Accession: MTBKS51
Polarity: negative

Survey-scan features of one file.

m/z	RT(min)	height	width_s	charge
102.949	5.61	2.5e1	30	-
162.984	5.62	1.2e1	4	-
623.184	5.64	1.3e1	3	-
523.344	5.65	2.7e1	3	-
387.158	5.65	2.5e1	3	-
486.079	5.65	2.0e1	6	-
683.198	5.65	5.4e0	6	-
146.939	5.67	1.9e1	7	-
809.234	5.67	5.1e0	5	-
217.862	5.67	4.1e0	5	-
172.873	5.67	6.1e0	4	-
144.918	5.67	4.1e0	3	-
524.335	5.68	8.1e0	3	-
179.095	5.70	1.2e1	5	-
178.979	5.70	1.0e1	10	-
223.097	5.71	1.5e1	5	-
206.968	5.71	1.1e1	6	-
123.904	5.72	9.1e0	4	-
117.924	5.72	9.1e0	6	-
577.155	5.72	7.1e0	6	-
823.291	5.72	7.1e0	4	-
521.324	5.72	2.1e1	6	-
587.159	5.72	2.0e1	5	-
179.104	5.72	1.2e1	6	-
145.931	5.72	9.1e0	3	-
959.347	5.72	6.1e0	7	-
101.950	5.72	4.1e0	3	-
663.257	5.73	3.6e1	5	-
494.092	5.73	2.6e1	4	-
753.213	5.73	6.8e0	5	-
600.113	5.73	6.1e0	4	-
677.135	5.74	3.2e1	5	-
554.097	5.74	2.6e1	5	-
603.268	5.74	1.8e1	5	-
112.986	5.74	9.1e0	12	-
537.311	5.74	5.1e0	5	-
118.993	5.74	5.1e0	5	-
730.050	5.75	8.1e0	6	-
367.094	5.76	2.3e1	4	-
115.919	5.76	1.8e1	16	-
135.903	5.76	4.1e0	6	-
808.289	5.77	2.4e1	5	-
737.090	5.77	1.8e1	6	-
809.280	5.77	1.3e1	4	-
162.985	5.77	1.0e1	4	-
642.094	5.77	4.1e0	2	-
777.287	5.78	1.2e1	5	-
100.927	5.78	9.3e0	9	-
594.188	5.78	8.1e0	5	-
889.317	5.78	5.1e0	3	-
779.287	5.79	2.3e1	7	-
678.112	5.79	7.1e0	9	-
681.358	5.79	4.1e0	4	-
125.872	5.80	1.1e1	9	-
123.898	5.81	7.2e0	5	-
927.362	5.81	3.0e0	4	-
519.323	5.82	1.0e1	5	-
809.299	5.83	1.2e1	3	-
523.345	5.84	2.4e1	7	-
466.092	5.84	8.1e0	5	-
633.222	5.84	5.1e0	3	-
427.160	5.85	2.6e1	5	-
820.283	5.85	6.1e0	5	-
161.894	5.85	3.0e0	6	-
183.012	5.86	1.6e1	5	-
579.336	5.86	4.1e0	4	-
823.320	5.86	4.1e0	3	-
521.324	5.88	2.8e1	8	-
134.986	5.88	1.4e1	8	-
570.090	5.89	9.6e0	5	-
101.941	5.90	7.0e0	6	-
102.947	5.91	2.5e1	4	-
145.922	5.91	7.1e0	6	-
837.325	5.92	1.6e1	4	-
572.204	5.92	6.1e0	3	-
147.895	5.92	4.1e0	3	-
852.330	5.93	3.4e1	4	-
162.983	5.93	1.2e1	7	-
645.222	5.93	5.1e0	3	-
122.896	5.93	4.1e0	7	-
229.014	5.94	5.1e0	3	-
128.932	5.94	4.6e0	10	-
601.266	5.95	8.7e0	5	-
677.134	5.96	1.7e1	4	1
428.101	5.98	3.3e1	6	-
226.874	5.98	2.0e1	3	-
535.304	5.98	8.1e0	5	-
506.139	5.98	4.1e0	4	-
532.024	5.99	3.2e1	3	-
998.279	6.00	3.0e1	5	-
1009.117	6.00	2.8e1	5	-
548.032	6.00	2.7e1	7	1
991.184	6.00	2.0e1	6	-
971.205	6.00	1.8e1	3	-
976.189	6.00	1.8e1	7	-
564.071	6.00	1.7e1	3	-
1000.277	6.00	1.4e1	2	-
117.927	6.00	9.1e0	5	-
174.875	6.00	9.1e0	5	-
578.023	6.00	3.6e1	6	-
